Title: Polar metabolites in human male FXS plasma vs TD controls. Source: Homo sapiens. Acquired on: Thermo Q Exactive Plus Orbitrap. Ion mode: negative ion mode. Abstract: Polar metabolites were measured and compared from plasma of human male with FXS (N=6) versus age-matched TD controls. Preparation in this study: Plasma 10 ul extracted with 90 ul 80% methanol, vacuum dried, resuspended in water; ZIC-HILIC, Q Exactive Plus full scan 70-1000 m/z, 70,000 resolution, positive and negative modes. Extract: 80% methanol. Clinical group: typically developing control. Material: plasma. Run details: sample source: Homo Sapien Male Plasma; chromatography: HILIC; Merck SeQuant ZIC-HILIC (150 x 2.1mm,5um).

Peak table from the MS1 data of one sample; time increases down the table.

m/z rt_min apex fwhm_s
383.123 6.76 7.3e5 11
406.903 6.76 3.0e5 47
391.155 6.76 2.2e5 16
168.077 6.78 7.8e5 14
186.086 6.78 6.3e5 16
163.039 6.78 2.1e5 14
76.003 6.78 2.0e5 17
72.992 6.78 1.9e5 114
137.046 6.78 1.2e5 14
360.052 6.78 1.1e5 14
94.040 6.78 1.1e5 16
146.024 6.78 1.1e5 108
405.105 6.78 9.7e4 11
193.017 6.78 9.3e4 11
336.899 6.78 8.5e4 107
332.136 6.78 8.2e4 10
163.985 6.78 8.1e4 7
323.988 6.78 6.8e4 17
399.097 6.78 6.6e4 11
389.143 6.78 6.5e4 11
447.164 6.78 6.5e4 13
342.043 6.79 1.4e5 12
165.040 6.81 3.8e5 17
177.077 6.81 3.3e5 26
214.073 6.81 2.3e5 38
200.093 6.81 2.0e5 19
152.045 6.81 1.9e5 27
154.061 6.81 1.5e5 47
193.090 6.81 1.5e5 29
188.093 6.81 1.2e5 9
197.082 6.81 1.1e5 10
94.991 6.81 1.1e5 11
212.057 6.81 1.1e5 11
172.051 6.81 1.0e5 10
218.068 6.81 9.5e4 13
117.045 6.81 9.5e4 9
170.046 6.81 8.8e4 7
358.003 6.81 8.5e4 18
201.089 6.81 7.5e4 6
215.068 6.81 7.0e4 6
135.038 6.81 6.8e4 6
432.010 6.81 2.4e5 13
135.044 6.83 3.0e5 24
196.062 6.83 2.0e5 13
89.013 6.83 1.9e5 9
217.073 6.83 1.2e5 7
185.111 6.83 1.2e5 297
115.029 6.83 9.8e4 6
136.039 6.83 9.5e4 40
242.041 6.83 9.1e4 19
150.055 6.83 9.0e4 24
180.077 6.83 8.8e4 11
252.984 6.83 6.5e4 9
122.035 6.85 8.5e5 19
133.051 6.85 7.8e5 10
159.067 6.85 7.2e5 19
186.078 6.85 6.2e5 27
175.062 6.85 4.8e5 20
177.040 6.85 3.8e5 20
232.028 6.85 3.7e5 14
160.051 6.85 3.5e5 10
116.024 6.85 2.6e5 10
212.094 6.85 1.9e5 17
146.054 6.85 1.7e5 20
174.067 6.85 1.7e5 19
200.057 6.85 1.6e5 10
135.067 6.85 1.6e5 10
203.093 6.85 1.6e5 10
211.073 6.85 1.6e5 27
158.071 6.85 1.5e5 10
158.035 6.85 1.4e5 9
155.035 6.85 1.4e5 9
205.072 6.85 1.3e5 26
147.030 6.85 1.2e5 17
203.057 6.85 1.2e5 17
213.078 6.85 1.1e5 28
176.046 6.85 1.1e5 23
108.032 6.85 1.1e5 7
149.035 6.85 1.0e5 23
215.093 6.85 9.6e4 60
189.040 6.85 9.3e4 26
147.055 6.85 8.1e4 16
195.067 6.85 7.4e4 6
219.088 6.85 7.4e4 7
98.035 6.85 6.8e4 6
174.041 6.85 6.7e4 6
484.880 6.86 6.6e4 49
94.003 6.88 2.0e5 6
138.030 6.88 1.6e5 38
176.082 6.88 1.2e5 14
182.046 6.88 1.1e5 16
140.045 6.88 1.1e5 16
141.066 6.88 1.0e5 14
138.055 6.88 7.4e4 34
100.003 6.88 7.3e4 6
170.996 6.90 7.0e5 103
156.943 6.90 4.4e5 80
124.006 6.90 1.1e5 23
156.951 6.90 9.2e4 41
140.985 6.90 7.8e4 9
233.924 6.93 5.3e5 77
234.921 6.93 3.5e5 76
194.939 6.93 2.9e5 14
311.902 6.93 1.9e5 49
137.939 6.93 1.4e5 17
134.972 6.93 1.1e5 14
267.066 6.93 7.3e4 101
136.998 6.93 7.3e4 19
139.039 6.93 7.2e4 9
269.063 6.93 1.5e5 14
312.899 6.95 1.3e5 50
172.949 6.95 1.1e5 19
341.109 6.97 2.3e5 80
74.992 6.97 1.2e5 58
94.991 6.97 1.2e5 16
217.083 6.97 1.1e5 21
126.019 6.97 7.4e4 17
133.051 7.00 6.2e5 6
97.039 7.00 2.1e5 38
94.003 7.00 2.0e5 4
386.973 7.00 1.6e5 11
137.986 7.00 1.0e5 44
89.036 7.00 1.0e5 61
140.045 7.00 8.7e4 6
111.044 7.00 6.8e4 7
172.969 7.00 6.7e4 7
165.066 7.00 6.5e4 13
114.018 7.02 3.4e5 24
165.019 7.02 1.8e5 68
142.040 7.02 1.5e5 9
169.051 7.02 1.3e5 7
178.061 7.02 1.3e5 17
199.073 7.02 1.2e5 10
127.039 7.02 1.1e5 93
218.068 7.02 1.1e5 6
108.032 7.02 7.9e4 6
172.070 7.02 7.5e4 6
141.066 7.02 6.8e4 7
95.060 7.02 6.6e4 6
308.995 7.05 1.1e5 6
84.942 7.05 7.4e4 21
400.953 7.05 6.7e4 9
167.027 7.07 3.1e5 10
94.976 7.07 1.6e5 9
95.012 7.07 8.5e4 13
126.027 7.07 7.8e4 46
146.081 7.07 7.1e4 6
83.024 7.09 8.3e5 6
167.012 7.09 4.4e5 9
215.056 7.09 1.0e5 67
117.054 7.09 8.0e4 59
170.081 7.09 7.5e4 17
100.003 7.09 7.1e4 17
182.031 7.12 8.3e5 13
303.058 7.12 5.9e5 9
139.025 7.12 2.4e5 11
287.052 7.12 1.9e5 9
361.007 7.12 1.6e5 9
297.022 7.12 1.5e5 10
103.002 7.12 1.4e5 53
167.041 7.12 1.3e5 17
144.029 7.12 1.1e5 11
238.007 7.12 8.7e4 9
140.985 7.12 7.7e4 7
160.097 7.12 6.6e4 9
239.003 7.12 3.5e5 9
334.992 7.12 1.9e5 9
323.079 7.12 1.2e5 7
166.012 7.14 6.3e5 20
181.000 7.14 4.9e5 11
165.005 7.14 4.2e5 16
183.015 7.14 3.3e5 11
222.098 7.14 3.0e5 7
112.998 7.14 2.4e5 11
76.003 7.14 1.9e5 6
87.019 7.14 1.8e5 10
316.981 7.14 1.7e5 9
199.010 7.14 1.3e5 10
135.019 7.14 1.2e5 6
97.003 7.14 9.9e4 6
207.000 7.14 8.2e4 11
112.014 7.14 8.1e4 7
367.105 7.14 7.3e4 7
131.035 7.16 7.5e5 6
250.084 7.16 7.5e4 7
113.023 7.19 6.9e5 13
93.033 7.19 6.4e5 11
189.002 7.19 4.9e5 17
124.014 7.19 4.7e5 26
141.018 7.19 3.9e5 34
479.197 7.19 1.5e5 7
94.991 7.19 1.2e5 10
493.213 7.19 1.5e5 9
133.051 7.21 8.0e5 9
124.050 7.21 5.3e5 13
258.982 7.21 3.9e5 15
158.046 7.21 3.6e5 10
147.030 7.21 2.1e5 11
155.035 7.21 1.9e5 10
211.073 7.21 1.8e5 7
